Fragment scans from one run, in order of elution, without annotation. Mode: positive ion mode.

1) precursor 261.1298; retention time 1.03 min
+++ (>50%) | 261.129
+ (<15%) | 121.103, 125.044, 143.979, 146.090, 158.091, 158.988, 169.095, 175.081, 181.060, 195.049, 203.081, 204.069, 215.072, 216.055, 238.977

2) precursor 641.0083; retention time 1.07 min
+++ (>50%) | 602.016
++ (15-50%) | 200.051, 216.128, 227.937, 277.155, 290.921, 340.044, 353.949, 380.149, 401.109, 465.774, 483.071, 526.244, 527.264, 599.952, 601.890, 601.955, 603.980, 607.798, 621.928, 622.972, 630.993

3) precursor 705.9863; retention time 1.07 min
+++ (>50%) | 705.989
++ (15-50%) | 274.109, 299.135, 325.164, 359.240, 469.110, 490.471, 538.078, 575.971, 582.032, 588.228, 602.026, 644.016, 645.019
+ (<15%) | 326.164, 352.915, 438.238, 483.278, 518.004, 602.128, 603.020, 704.321

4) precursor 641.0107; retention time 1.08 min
+++ (>50%) | 602.033
++ (15-50%) | 140.071, 203.108, 264.136, 265.144, 296.937, 379.071, 431.221, 448.083, 472.976, 476.818, 479.995, 489.164, 540.000, 587.141, 601.730, 601.968, 637.958, 639.217
+ (<15%) | 346.893, 603.018, 622.044

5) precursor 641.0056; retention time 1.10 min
+++ (>50%) | 602.041
++ (15-50%) | 164.988, 211.134, 284.105, 373.055, 396.974, 558.046, 565.771
+ (<15%) | 320.949, 329.095, 339.223, 392.051, 457.976, 483.796, 513.209, 522.141, 556.012, 558.010, 561.947, 603.017, 605.182, 622.044

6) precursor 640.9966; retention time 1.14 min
+++ (>50%) | 602.015
++ (15-50%) | 641.003
+ (<15%) | 166.101, 175.972, 357.988, 373.023, 381.993, 383.776, 417.190, 420.290, 456.003, 464.011, 485.056, 493.173, 507.057, 514.010, 543.985, 553.393, 584.216, 596.322, 601.965, 603.049

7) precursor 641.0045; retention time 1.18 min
+++ (>50%) | 602.023, 641.000
++ (15-50%) | 188.090, 298.123, 331.950, 405.153, 407.121, 415.501, 432.013, 477.227, 518.042, 524.669, 582.018, 624.244
+ (<15%) | 381.209, 426.085, 447.126, 517.991, 520.023, 537.991, 542.016, 576.995

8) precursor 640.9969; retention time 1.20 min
+++ (>50%) | 602.028, 603.050
++ (15-50%) | 206.080, 284.051, 306.043, 309.947, 336.994, 342.799, 352.145, 376.679, 454.006, 464.750, 467.042, 499.139, 565.135, 581.134, 582.033, 604.068, 619.964, 620.294, 637.969, 638.819

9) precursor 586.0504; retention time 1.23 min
+++ (>50%) | 558.015
++ (15-50%) | 241.093, 277.025, 311.951, 315.028, 349.974, 494.177, 507.242
+ (<15%) | 200.956, 227.108, 269.927, 354.923, 376.211, 385.142, 386.040, 440.136, 455.976, 456.002, 477.047, 498.285, 558.111, 558.165

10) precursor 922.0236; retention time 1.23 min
+++ (>50%) | 125.030, 133.974, 237.041, 252.122, 298.110, 301.137, 304.034, 389.838, 404.392, 453.959, 507.035, 576.963, 587.678, 622.049, 687.673, 738.462, 775.339
++ (15-50%) | 301.099, 330.105, 694.350, 711.120, 788.170

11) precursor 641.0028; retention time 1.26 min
+++ (>50%) | 602.020
++ (15-50%) | 151.033, 240.096, 249.156, 283.047, 365.151, 461.052, 603.024
+ (<15%) | 250.151, 266.131, 359.020, 360.257, 436.936, 478.083, 496.154, 501.040, 518.004, 538.002, 540.013, 542.100, 638.966, 641.002

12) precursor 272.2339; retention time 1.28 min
+++ (>50%) | 100.113, 209.166, 227.174
++ (15-50%) | 210.167
+ (<15%) | 101.113, 228.178, 229.185

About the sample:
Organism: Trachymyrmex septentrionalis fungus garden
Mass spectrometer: maXis
This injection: material: fungus garden; extract: DCM:MeOH 2:1; method: C18 UHPLC, maXis Q-TOF ESI
Dataset: 20180213 NSF FGA metadata MassIVE
Accession: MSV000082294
